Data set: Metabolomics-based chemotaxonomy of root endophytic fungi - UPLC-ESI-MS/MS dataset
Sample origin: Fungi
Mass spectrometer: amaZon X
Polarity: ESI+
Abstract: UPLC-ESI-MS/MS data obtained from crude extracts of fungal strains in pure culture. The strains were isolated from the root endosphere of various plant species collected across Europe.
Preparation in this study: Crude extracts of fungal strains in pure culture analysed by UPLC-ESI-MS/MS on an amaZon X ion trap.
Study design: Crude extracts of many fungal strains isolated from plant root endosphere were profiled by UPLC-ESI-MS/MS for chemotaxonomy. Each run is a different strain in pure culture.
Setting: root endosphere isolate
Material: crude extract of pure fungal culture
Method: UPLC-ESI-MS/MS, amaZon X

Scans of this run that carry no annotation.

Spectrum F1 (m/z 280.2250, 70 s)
252.0902 ... 5
238.0890 ... 3
181.9921 ... 12
181.0064 ... 8
180.0078 ... 100
154.0663 ... 3
152.9952 ... 12
148.0249 ... 4
120.0380 ... 5

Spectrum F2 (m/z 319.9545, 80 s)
301.1506 ... 4
300.7095 ... 5
291.0528 ... 8
290.0792 ... 100
276.8974 ... 4
272.9802 ... 4
272.1503 ... 4
271.9252 ... 6
249.9911 ... 3
233.2094 ... 5
192.0038 ... 11
190.0162 ... 10
185.0219 ... 6
180.9772 ... 16
178.2092 ... 3
174.8367 ... 3
163.0371 ... 7
162.0047 ... 26
150.9310 ... 4

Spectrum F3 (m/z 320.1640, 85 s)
304.0592 ... 3
303.1049 ... 4
301.0377 ... 6
293.1049 ... 3
291.0008 ... 20
290.0383 ... 100
287.1092 ... 5
283.9598 ... 3
272.0215 ... 6
263.9896 ... 3
251.0947 ... 6
192.0293 ... 5
190.0530 ... 11
180.9863 ... 7
162.0096 ... 4
161.8984 ... 18

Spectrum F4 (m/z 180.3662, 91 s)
160.8892 ... 26
152.9229 ... 10
148.9905 ... 48
147.9595 ... 20
139.1122 ... 43
136.8969 ... 100
134.1721 ... 18
130.9900 ... 28
123.0523 ... 29
120.0687 ... 61

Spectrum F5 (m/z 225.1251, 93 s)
207.9281 ... 43
207.1227 ... 100
206.8665 ... 99
206.0208 ... 7
204.9593 ... 57
200.8339 ... 10
197.1162 ... 31
195.1319 ... 3
194.8967 ... 30
192.0844 ... 30
188.9902 ... 19
187.0529 ... 81
183.9269 ... 8
180.9282 ... 25
178.9917 ... 19
177.9582 ... 24
168.9906 ... 9
164.1159 ... 23
103.1153 ... 32
101.0218 ... 30
100.1104 ... 3

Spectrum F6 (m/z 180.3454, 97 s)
158.9190 ... 50
152.9407 ... 100
151.9552 ... 7
151.0214 ... 33
147.9934 ... 88
139.0230 ... 53
133.0104 ... 3
121.1042 ... 5
119.9600 ... 56

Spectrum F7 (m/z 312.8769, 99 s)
309.8654 ... 10
309.3078 ... 12
297.1358 ... 15
294.1340 ... 9
293.1542 ... 13
280.0842 ... 6
277.0907 ... 6
267.9654 ... 11
257.1173 ... 14
256.0845 ... 100
253.1176 ... 9
251.1156 ... 16
232.9900 ... 19
219.0529 ... 18
200.8345 ... 13
199.9580 ... 36
182.9280 ... 9
178.8766 ... 13
170.9909 ... 8
156.1265 ... 26
133.0583 ... 9
109.1466 ... 10

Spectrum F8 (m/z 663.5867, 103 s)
663.5892 ... 5
647.4060 ... 5
644.7545 ... 9
643.9910 ... 6
618.1371 ... 4
610.7778 ... 4
610.1899 ... 5
608.3241 ... 23
607.3972 ... 10
607.2294 ... 68
596.5220 ... 5
574.2106 ... 5
552.2845 ... 52
551.2373 ... 100
550.1497 ... 8
536.1162 ... 7
515.3344 ... 5
512.3036 ... 4
496.4245 ... 5
496.1830 ... 15
495.2030 ... 16
331.1488 ... 5

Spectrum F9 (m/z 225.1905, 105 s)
209.8638 ... 3
208.8034 ... 8
207.0237 ... 100
206.0844 ... 16
204.9718 ... 25
200.9218 ... 5
195.9281 ... 21
180.9594 ... 16
178.8665 ... 13
168.9893 ... 4
165.9902 ... 7
165.0330 ... 34
163.1151 ... 9
156.0841 ... 15
153.0849 ... 5
127.0463 ... 8
111.1461 ... 3

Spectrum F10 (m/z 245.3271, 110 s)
227.0588 ... 29
217.0772 ... 19
215.1508 ... 23
214.9592 ... 8
212.0054 ... 4
202.9778 ... 8
198.0845 ... 4
184.0526 ... 5
183.0971 ... 9
173.0218 ... 5
169.9282 ... 12
160.9417 ... 17
146.9281 ... 10
133.1478 ... 9
132.9282 ... 4
131.1154 ... 10
120.0648 ... 100
103.0491 ... 5
102.1120 ... 19

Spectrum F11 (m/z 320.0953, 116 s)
303.3274 ... 3
302.0070 ... 6
301.0052 ... 17
300.1778 ... 3
291.0385 ... 13
290.0515 ... 100
281.9281 ... 3
272.0807 ... 10
256.8035 ... 3
207.1155 ... 4
191.9416 ... 5
190.9618 ... 3
189.9921 ... 11
181.0493 ... 5
163.1144 ... 6
161.9886 ... 14
160.9694 ... 6

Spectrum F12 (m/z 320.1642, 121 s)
305.0845 ... 3
303.1984 ... 15
300.9327 ... 5
297.8245 ... 4
291.1353 ... 9
290.0697 ... 100
288.0696 ... 5
287.0353 ... 6
272.0824 ... 8
265.1005 ... 4
262.9681 ... 4
260.8968 ... 4
259.0530 ... 3
229.0531 ... 3
191.9928 ... 4
190.0274 ... 17
180.9870 ... 6
173.9278 ... 4
163.0217 ... 3
161.9678 ... 26
149.9567 ... 5
132.0218 ... 4
